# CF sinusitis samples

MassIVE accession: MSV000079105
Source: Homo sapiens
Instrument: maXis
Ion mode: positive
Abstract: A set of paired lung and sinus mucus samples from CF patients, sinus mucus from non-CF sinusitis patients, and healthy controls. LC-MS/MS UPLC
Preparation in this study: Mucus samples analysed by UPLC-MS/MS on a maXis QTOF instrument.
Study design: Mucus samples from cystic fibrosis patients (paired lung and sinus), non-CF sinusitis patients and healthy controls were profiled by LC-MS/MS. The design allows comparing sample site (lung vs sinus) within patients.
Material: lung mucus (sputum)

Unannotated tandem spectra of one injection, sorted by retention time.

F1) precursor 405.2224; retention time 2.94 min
• 116.0697 (39%)
• 122.0805 (41%)
• 127.0424 (39%)
• 129.1054 (62%)
• 140.0866 (38%)
• 141.0658 (47%)
• 143.1203 (65%)
• 178.1331 (39%)
• 196.9156 (45%)
• 213.0919 (39%)
• 222.1286 (63%)
• 235.1067 (50%)
• 240.1375 (100%)
• 241.1319 (42%)
• 264.9008 (47%)
• 274.0810 (39%)
• 282.9018 (38%)
• 284.1987 (39%)
• 286.6869 (49%)
• 289.8936 (42%)
• 310.1043 (45%)
• 316.7634 (47%)
• 319.3757 (39%)
• 323.2034 (73%)
• 335.4097 (39%)
• 337.4137 (42%)
• 387.1645 (41%)
• 403.2488 (40%)

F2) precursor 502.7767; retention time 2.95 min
• 189.1276 (100%)
• 243.1325 (69%)
• 245.1454 (49%)
• 259.0512 (48%)
• 277.1272 (48%)
• 299.1113 (56%)
• 302.6697 (51%)
• 313.1608 (48%)
• 335.6904 (49%)
• 339.1891 (54%)
• 351.2096 (49%)
• 361.8855 (55%)
• 370.6609 (52%)
• 371.0901 (49%)
• 376.7472 (56%)
• 383.9079 (52%)
• 384.0990 (52%)
• 390.7150 (47%)
• 394.7102 (57%)
• 395.3589 (56%)
• 396.2333 (50%)
• 399.7115 (86%)
• 422.2018 (52%)
• 441.3433 (52%)
• 442.3598 (47%)
• 451.5023 (49%)
• 466.9747 (49%)
• 484.6906 (54%)

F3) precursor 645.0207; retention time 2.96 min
• 115.0876 (70%)
• 129.1045 (51%)
• 187.0887 (67%)
• 195.1156 (56%)
• 203.1043 (71%)
• 215.1363 (100%)
• 217.1111 (54%)
• 225.1308 (53%)
• 248.1181 (54%)
• 283.1462 (52%)
• 327.1834 (60%)
• 341.2374 (54%)
• 372.1912 (53%)
• 398.0623 (54%)
• 403.1944 (62%)
• 426.8312 (54%)
• 431.1842 (51%)
• 448.9475 (62%)
• 515.1953 (61%)
• 520.2283 (51%)
• 528.8132 (51%)
• 529.2847 (59%)
• 536.2256 (59%)
• 538.5323 (53%)
• 554.2463 (70%)
• 554.8884 (55%)
• 564.3040 (59%)
• 621.7864 (52%)

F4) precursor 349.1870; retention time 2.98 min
• 170.0901 (32%)
• 177.9127 (38%)
• 183.1564 (34%)
• 187.0445 (43%)
• 194.9158 (32%)
• 201.9916 (40%)
• 203.1302 (34%)
• 207.0834 (41%)
• 208.0669 (36%)
• 209.0643 (38%)
• 220.0476 (37%)
• 227.1132 (40%)
• 230.0486 (34%)
• 249.1097 (33%)
• 259.0704 (34%)
• 267.9120 (35%)
• 274.1106 (39%)
• 285.0922 (33%)
• 285.1725 (33%)
• 287.9215 (32%)
• 290.0224 (44%)
• 290.0563 (36%)
• 290.8975 (37%)
• 308.8999 (32%)
• 310.1323 (37%)
• 311.3637 (37%)
• 314.0736 (51%)
• 349.1881 (100%)

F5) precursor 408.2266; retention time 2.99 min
• 129.1027 (50%)
• 132.0971 (74%)
• 136.0747 (52%)
• 189.1248 (83%)
• 201.1281 (58%)
• 225.1267 (26%)
• 240.1377 (33%)
• 242.1573 (25%)
• 251.1066 (28%)
• 255.1644 (44%)
• 263.1416 (41%)
• 269.9191 (27%)
• 279.1357 (27%)
• 282.9231 (31%)
• 300.1598 (25%)
• 314.1653 (26%)
• 319.1248 (27%)
• 319.3847 (30%)
• 323.1979 (47%)
• 329.8636 (25%)
• 330.9307 (32%)
• 342.2307 (28%)
• 352.2472 (29%)
• 359.2509 (29%)
• 366.3514 (26%)
• 372.2258 (33%)
• 386.1823 (100%)
• 387.1769 (40%)

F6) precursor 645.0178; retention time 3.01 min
• 203.1085 (49%)
• 230.1211 (43%)
• 239.1287 (40%)
• 255.1594 (38%)
• 323.7116 (35%)
• 336.1281 (37%)
• 341.1870 (38%)
• 346.1888 (40%)
• 361.2308 (44%)
• 364.1302 (39%)
• 398.1774 (35%)
• 409.1692 (37%)
• 411.8789 (42%)
• 418.3992 (49%)
• 449.7364 (40%)
• 454.2389 (47%)
• 456.2424 (35%)
• 457.6974 (35%)
• 458.9628 (37%)
• 467.9988 (38%)
• 531.7646 (46%)
• 602.1726 (40%)
• 623.8177 (37%)
• 631.8611 (40%)
• 642.2742 (37%)
• 642.3512 (65%)
• 642.8492 (46%)
• 645.0264 (100%)

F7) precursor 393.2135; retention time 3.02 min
• 111.0941 (2%)
• 120.0812 (3%)
• 128.0695 (2%)
• 129.1054 (2%)
• 130.1049 (2%)
• 136.0745 (2%)
• 137.0831 (2%)
• 149.0237 (10%)
• 180.0507 (2%)
• 191.1468 (2%)
• 197.1084 (2%)
• 220.8040 (2%)
• 230.9413 (2%)
• 251.1304 (2%)
• 253.0547 (2%)
• 260.0965 (2%)
• 281.0785 (2%)
• 310.9109 (2%)
• 312.9193 (2%)
• 316.1190 (2%)
• 324.1486 (2%)
• 326.1547 (2%)
• 336.1500 (3%)
• 344.8793 (2%)
• 345.1380 (2%)
• 355.8926 (3%)
• 359.1497 (2%)
• 393.2125 (100%)

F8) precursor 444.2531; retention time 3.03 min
• 102.0561 (73%)
• 107.0475 (80%)
• 155.0442 (71%)
• 171.0830 (78%)
• 202.1273 (74%)
• 204.1043 (87%)
• 260.1703 (72%)
• 261.0442 (81%)
• 272.9323 (71%)
• 290.1817 (78%)
• 301.1282 (77%)
• 302.7848 (83%)
• 306.7873 (86%)
• 316.1438 (79%)
• 316.1950 (80%)
• 320.1800 (71%)
• 322.1345 (74%)
• 329.1808 (84%)
• 342.1807 (84%)
• 344.9569 (76%)
• 356.2303 (100%)
• 358.3392 (84%)
• 377.4273 (79%)
• 377.6594 (74%)
• 381.7234 (71%)
• 391.7424 (79%)
• 424.8517 (88%)
• 427.1643 (76%)

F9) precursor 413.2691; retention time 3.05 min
• 108.0443 (45%)
• 129.1040 (72%)
• 136.0747 (100%)
• 166.0626 (49%)
• 181.0629 (74%)
• 197.0413 (49%)
• 197.1363 (46%)
• 204.0588 (44%)
• 207.0863 (47%)
• 212.1140 (49%)
• 214.2032 (44%)
• 215.1421 (44%)
• 220.1066 (49%)
• 244.1030 (44%)
• 245.0866 (44%)
• 247.0972 (49%)
• 266.0834 (50%)
• 282.8583 (44%)
• 297.1698 (43%)
• 303.8419 (45%)
• 314.8573 (52%)
• 329.8914 (49%)
• 331.3400 (43%)
• 345.6632 (51%)
• 351.0678 (46%)
• 370.8877 (86%)
• 381.2181 (45%)
• 413.2695 (51%)

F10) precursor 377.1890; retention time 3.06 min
• 104.0531 (100%)
• 110.0724 (36%)
• 120.0811 (44%)
• 121.0404 (21%)
• 125.0725 (25%)
• 129.1018 (46%)
• 130.0759 (23%)
• 138.0915 (21%)
• 166.0850 (81%)
• 183.1483 (21%)
• 187.1107 (31%)
• 200.1319 (40%)
• 201.0804 (31%)
• 201.1287 (28%)
• 212.0920 (75%)
• 218.0821 (21%)
• 226.1382 (24%)
• 246.1502 (26%)
• 254.9133 (22%)
• 269.9027 (24%)
• 276.8875 (28%)
• 285.1557 (23%)
• 292.9103 (23%)
• 300.0793 (26%)
• 327.8784 (21%)
• 341.0278 (22%)
• 349.1501 (24%)
• 367.0870 (22%)

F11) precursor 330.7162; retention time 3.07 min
• 112.0877 (84%)
• 120.0804 (100%)
• 129.1016 (65%)
• 136.0755 (87%)
• 155.0417 (40%)
• 157.0305 (39%)
• 173.1326 (41%)
• 174.1396 (40%)
• 195.0990 (42%)
• 202.9601 (43%)
• 208.1451 (47%)
• 211.9778 (41%)
• 229.1741 (53%)
• 234.1810 (86%)
• 234.8975 (44%)
• 235.1874 (55%)
• 241.0561 (39%)
• 262.0033 (53%)
• 263.1387 (88%)
• 269.2101 (45%)
• 269.9224 (47%)
• 280.9436 (43%)
• 284.2213 (51%)
• 291.9052 (42%)
• 294.9200 (47%)
• 304.1403 (45%)
• 313.1502 (42%)
• 323.2534 (40%)

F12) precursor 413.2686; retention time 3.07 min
• 110.0790 (52%)
• 119.0496 (49%)
• 126.0751 (48%)
• 170.0615 (58%)
• 173.1326 (58%)
• 181.0991 (55%)
• 185.0223 (52%)
• 201.0931 (52%)
• 223.1018 (50%)
• 251.1556 (63%)
• 274.8966 (72%)
• 287.0813 (49%)
• 288.1546 (52%)
• 292.9100 (75%)
• 293.8956 (49%)
• 310.0587 (52%)
• 336.8889 (57%)
• 342.8884 (53%)
• 350.8821 (88%)
• 352.8732 (100%)
• 354.8667 (52%)
• 365.0765 (52%)
• 368.8838 (49%)
• 370.6532 (56%)
• 370.8823 (82%)
• 374.8818 (51%)
• 389.0528 (52%)
• 390.9078 (62%)

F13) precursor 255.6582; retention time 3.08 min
• 93.0690 (42%)
• 110.0706 (75%)
• 129.1051 (74%)
• 136.9596 (45%)
• 140.9240 (43%)
• 158.9278 (42%)
• 165.9010 (42%)
• 166.9636 (42%)
• 177.9579 (46%)
• 178.1348 (63%)
• 184.9762 (43%)
• 201.0592 (50%)
• 203.9138 (43%)
• 204.9097 (46%)
• 213.9498 (59%)
• 213.9993 (48%)
• 216.9320 (48%)
• 218.9421 (84%)
• 221.0732 (42%)
• 223.1594 (93%)
• 224.1703 (41%)
• 226.9620 (44%)
• 228.9316 (41%)
• 235.9438 (57%)
• 236.9494 (100%)
• 242.1233 (42%)
• 252.1595 (44%)
• 252.9545 (43%)

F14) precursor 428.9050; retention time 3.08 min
• 120.0135 (48%)
• 120.0869 (48%)
• 127.0536 (55%)
• 142.0841 (50%)
• 159.0785 (100%)
• 160.1155 (51%)
• 181.1026 (84%)
• 197.1000 (50%)
• 215.1402 (81%)
• 227.1089 (63%)
• 262.1031 (48%)
• 282.1123 (61%)
• 300.1896 (54%)
• 305.3563 (50%)
• 314.1089 (58%)
• 318.1605 (67%)
• 330.9327 (52%)
• 330.9420 (58%)
• 341.1076 (55%)
• 346.1555 (60%)
• 372.6568 (54%)
• 388.8958 (67%)
• 398.2211 (49%)
• 398.7534 (55%)
• 406.3480 (56%)
• 408.1794 (57%)
• 412.6911 (49%)
• 424.0809 (50%)

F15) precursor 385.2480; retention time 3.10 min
• 109.0624 (52%)
• 109.1040 (55%)
• 120.0792 (50%)
• 136.0770 (80%)
• 143.1191 (100%)
• 158.0622 (48%)
• 187.1480 (49%)
• 195.0828 (50%)
• 202.1387 (63%)
• 209.0585 (48%)
• 213.1326 (56%)
• 215.1445 (72%)
• 229.1478 (52%)
• 234.1295 (49%)
• 239.9313 (48%)
• 243.8761 (50%)
• 245.9192 (55%)
• 253.1655 (82%)
• 260.9188 (56%)
• 273.8537 (60%)
• 280.1169 (48%)
• 289.0201 (57%)
• 291.9133 (49%)
• 295.9189 (54%)
• 296.1243 (52%)
• 304.3799 (50%)
• 312.9143 (58%)
• 333.1065 (51%)

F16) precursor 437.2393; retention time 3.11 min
• 120.0806 (40%)
• 124.0831 (12%)
• 134.0845 (12%)
• 136.0752 (16%)
• 146.0661 (14%)
• 155.0070 (13%)
• 188.0639 (13%)
• 198.1267 (13%)
• 247.1066 (12%)
• 248.1808 (13%)
• 271.9337 (14%)
• 288.1681 (14%)
• 296.9057 (13%)
• 313.3369 (13%)
• 320.8748 (13%)
• 327.2158 (13%)
• 329.7082 (13%)
• 343.8526 (13%)
• 343.8784 (12%)
• 349.6597 (13%)
• 353.1105 (13%)
• 355.8383 (12%)
• 356.1049 (13%)
• 370.1706 (15%)
• 370.8103 (12%)
• 385.8757 (13%)
• 435.6506 (14%)
• 437.2401 (100%)

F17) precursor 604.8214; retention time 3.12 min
• 104.0562 (25%)
• 223.1107 (30%)
• 229.1198 (49%)
• 234.1112 (27%)
• 250.1158 (25%)
• 263.1320 (28%)
• 304.1299 (26%)
• 306.1497 (25%)
• 342.3890 (25%)
• 371.2205 (30%)
• 382.2174 (32%)
• 410.0634 (24%)
• 459.9611 (33%)
• 465.8056 (38%)
• 466.2181 (35%)
• 488.2680 (25%)
• 492.2736 (29%)
• 505.2784 (24%)
• 519.6680 (27%)
• 539.5488 (25%)
• 545.8030 (26%)
• 551.3032 (26%)
• 551.5368 (28%)
• 570.7757 (29%)
• 576.1468 (29%)
• 576.7727 (35%)
• 587.3231 (28%)
• 604.8216 (100%)

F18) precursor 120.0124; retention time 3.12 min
• 106.0675 (100%)
• 116.9332 (83%)

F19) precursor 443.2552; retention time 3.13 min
• 111.0941 (21%)
• 119.0844 (24%)
• 129.1027 (100%)
• 166.0856 (21%)
• 173.0776 (26%)
• 184.0753 (30%)
• 187.1466 (90%)
• 215.1391 (38%)
• 222.9057 (21%)
• 223.1167 (23%)
• 226.1309 (22%)
• 226.1582 (25%)
• 229.1606 (29%)
• 235.1202 (43%)
• 254.1767 (23%)
• 266.1039 (22%)
• 280.0603 (21%)
• 291.1046 (21%)
• 292.1616 (22%)
• 296.9297 (22%)
• 310.9846 (27%)
• 318.1570 (27%)
• 323.6866 (22%)
• 329.4083 (22%)
• 367.0908 (21%)
• 370.8793 (28%)
• 385.0240 (24%)
• 387.4097 (23%)

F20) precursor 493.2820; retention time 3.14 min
• 110.0724 (46%)
• 113.0714 (34%)
• 115.0876 (74%)
• 120.0817 (41%)
• 155.0814 (36%)
• 156.0753 (83%)
• 166.0886 (53%)
• 169.1388 (59%)
• 176.1043 (34%)
• 216.1050 (34%)
• 233.1409 (33%)
• 239.1164 (57%)
• 241.0622 (41%)
• 269.1623 (45%)
• 306.1580 (100%)
• 317.0893 (42%)
• 318.1037 (35%)
• 323.8871 (42%)
• 324.2060 (36%)
• 324.7078 (35%)
• 331.0900 (34%)
• 338.7127 (39%)
• 370.1476 (40%)
• 388.6878 (35%)
• 405.2255 (38%)
• 414.7597 (39%)
• 419.1852 (34%)
• 465.2216 (46%)

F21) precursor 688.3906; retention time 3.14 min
• 165.1073 (32%)
• 203.0678 (33%)
• 215.1430 (48%)
• 227.1689 (36%)
• 244.1683 (37%)
• 252.1389 (31%)
• 290.1715 (39%)
• 302.1687 (36%)
• 329.1844 (32%)
• 339.1964 (38%)
• 357.2249 (37%)
• 387.2281 (100%)
• 404.9291 (34%)
• 432.8388 (31%)
• 446.7448 (33%)
• 456.2594 (47%)
• 458.2596 (43%)
• 467.2628 (36%)
• 474.2668 (63%)
• 493.1394 (37%)
• 503.2450 (33%)
• 559.1768 (34%)
• 570.2718 (32%)
• 570.6996 (36%)
• 571.3036 (43%)
• 591.3167 (53%)
• 595.6802 (32%)
• 670.4092 (39%)

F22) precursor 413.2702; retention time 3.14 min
• 107.0825 (50%)
• 126.0581 (42%)
• 129.1022 (100%)
• 130.0493 (42%)
• 178.0641 (45%)
• 181.0607 (58%)
• 184.1138 (41%)
• 187.1208 (41%)
• 189.0203 (46%)
• 209.1017 (40%)
• 239.9419 (47%)
• 267.0299 (42%)
• 292.9104 (48%)
• 293.1182 (40%)
• 301.8470 (41%)
• 303.9044 (44%)
• 304.1230 (45%)
• 310.9144 (43%)
• 316.8505 (55%)
• 323.1783 (42%)
• 332.3696 (56%)
• 342.3559 (44%)
• 347.9797 (41%)
• 350.8951 (53%)
• 351.1138 (46%)
• 352.8735 (64%)
• 370.8882 (55%)
• 375.3462 (52%)

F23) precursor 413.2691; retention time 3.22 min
• 110.0734 (67%)
• 112.0885 (38%)
• 129.1034 (98%)
• 130.1056 (38%)
• 141.1178 (39%)
• 170.0459 (36%)
• 195.1490 (39%)
• 213.0919 (53%)
• 223.1078 (37%)
• 227.1059 (39%)
• 255.1033 (42%)
• 257.9377 (39%)
• 268.0945 (38%)
• 270.1980 (54%)
• 271.0450 (36%)
• 292.9036 (91%)
• 301.1421 (61%)
• 302.8852 (44%)
• 306.9058 (46%)
• 316.8517 (52%)
• 323.1855 (40%)
• 333.8806 (38%)
• 334.8450 (38%)
• 336.8898 (43%)
• 352.8718 (50%)
• 361.1438 (37%)
• 370.8874 (100%)
• 397.2725 (37%)

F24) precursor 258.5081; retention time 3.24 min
• 106.9610 (49%)
• 111.0479 (47%)
• 120.0815 (60%)
• 133.9816 (51%)
• 134.9408 (40%)
• 137.9910 (48%)
• 142.9851 (96%)
• 154.0200 (43%)
• 171.0544 (45%)
• 172.9676 (57%)
• 180.9491 (51%)
• 182.9814 (72%)
• 183.1183 (44%)
• 186.1528 (42%)
• 191.1523 (46%)
• 208.0497 (41%)
• 214.1857 (42%)
• 216.9259 (41%)
• 218.9372 (100%)
• 229.0054 (42%)
• 234.9502 (83%)
• 235.0836 (39%)
• 236.0886 (45%)
• 236.9486 (93%)
• 237.9453 (41%)
• 242.1883 (47%)
• 253.1643 (75%)
• 255.9566 (42%)

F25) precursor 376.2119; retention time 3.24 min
• 120.0811 (61%)
• 129.1030 (34%)
• 150.0691 (41%)
• 215.1407 (44%)
• 227.0280 (36%)
• 227.1089 (50%)
• 230.9369 (41%)
• 251.9384 (35%)
• 276.8927 (35%)
• 298.1438 (70%)
• 302.1294 (38%)
• 310.1420 (37%)
• 310.9144 (44%)
• 312.9134 (60%)
• 316.1615 (37%)
• 319.1464 (39%)
• 320.8534 (35%)
• 322.8707 (39%)
• 322.8979 (42%)
• 324.1450 (40%)
• 333.1468 (100%)
• 335.1036 (39%)
• 336.8839 (60%)
• 338.8846 (43%)
• 359.8855 (40%)
• 360.1574 (47%)
• 360.3954 (36%)
• 365.1791 (38%)

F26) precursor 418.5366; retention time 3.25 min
• 120.0797 (23%)
• 130.0496 (28%)
• 130.1068 (15%)
• 156.0775 (26%)
• 159.0911 (43%)
• 173.1305 (100%)
• 174.1378 (18%)
• 201.1252 (42%)
• 231.1325 (23%)
• 253.1655 (20%)
• 284.1253 (16%)
• 295.2072 (20%)
• 298.1277 (15%)
• 300.1496 (24%)
• 354.8666 (15%)
• 355.2860 (19%)
• 358.6633 (17%)
• 362.1543 (17%)
• 369.2139 (18%)
• 379.1769 (15%)
• 381.6923 (21%)
• 383.2769 (53%)
• 384.2826 (18%)
• 396.6912 (30%)
• 397.1877 (18%)
• 397.2130 (21%)
• 403.1849 (15%)
• 410.1960 (17%)

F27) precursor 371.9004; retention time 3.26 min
• 130.0705 (52%)
• 141.1010 (49%)
• 152.0700 (49%)
• 181.0669 (49%)
• 185.9031 (53%)
• 216.1416 (49%)
• 232.0997 (52%)
• 233.1330 (74%)
• 253.1655 (65%)
• 254.8815 (48%)
• 258.9102 (55%)
• 271.9993 (51%)
• 277.8698 (51%)
• 283.0893 (50%)
• 293.1012 (49%)
• 298.9083 (59%)
• 301.9323 (52%)
• 308.9978 (86%)
• 309.1097 (51%)
• 315.1714 (85%)
• 316.8590 (48%)
• 320.0340 (51%)
• 328.6935 (52%)
• 347.8906 (73%)
• 350.2591 (53%)
• 354.8901 (100%)
• 355.8792 (86%)
• 363.2383 (56%)

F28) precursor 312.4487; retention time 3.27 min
• 91.0582 (30%)
• 110.0726 (40%)
• 129.1035 (100%)
• 140.0465 (29%)
• 142.0177 (31%)
• 150.0691 (33%)
• 156.0770 (54%)
• 196.9016 (28%)
• 200.1342 (32%)
• 218.0887 (32%)
• 222.8730 (29%)
• 230.8885 (29%)
• 231.9382 (35%)
• 234.1203 (29%)
• 242.1989 (51%)
• 243.8792 (31%)
• 249.8830 (34%)
• 249.9113 (38%)
• 251.9573 (32%)
• 255.8758 (50%)
• 269.9224 (30%)
• 270.1970 (53%)
• 270.9133 (31%)
• 272.9389 (29%)
• 275.9754 (35%)
• 276.9106 (47%)
• 278.9068 (43%)
• 282.9118 (31%)

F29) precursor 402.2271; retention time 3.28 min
• 120.0803 (19%)
• 130.0532 (9%)
• 136.0760 (10%)
• 162.1061 (9%)
• 173.0645 (9%)
• 173.1294 (100%)
• 174.1349 (8%)
• 187.1188 (9%)
• 197.1279 (8%)
• 202.1256 (8%)
• 212.1363 (11%)
• 254.1615 (30%)
• 259.1580 (12%)
• 269.9256 (9%)
• 271.1532 (10%)
• 293.1634 (12%)
• 302.1673 (18%)
• 303.6927 (8%)
• 308.8649 (8%)
• 332.2390 (8%)
• 334.1716 (8%)
• 335.1692 (9%)
• 337.1761 (15%)
• 341.1161 (9%)
• 357.8760 (8%)
• 378.6888 (8%)
• 394.2398 (10%)
• 402.2321 (8%)

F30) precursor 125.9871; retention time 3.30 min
• 79.2510 (8%)
• 115.9797 (100%)
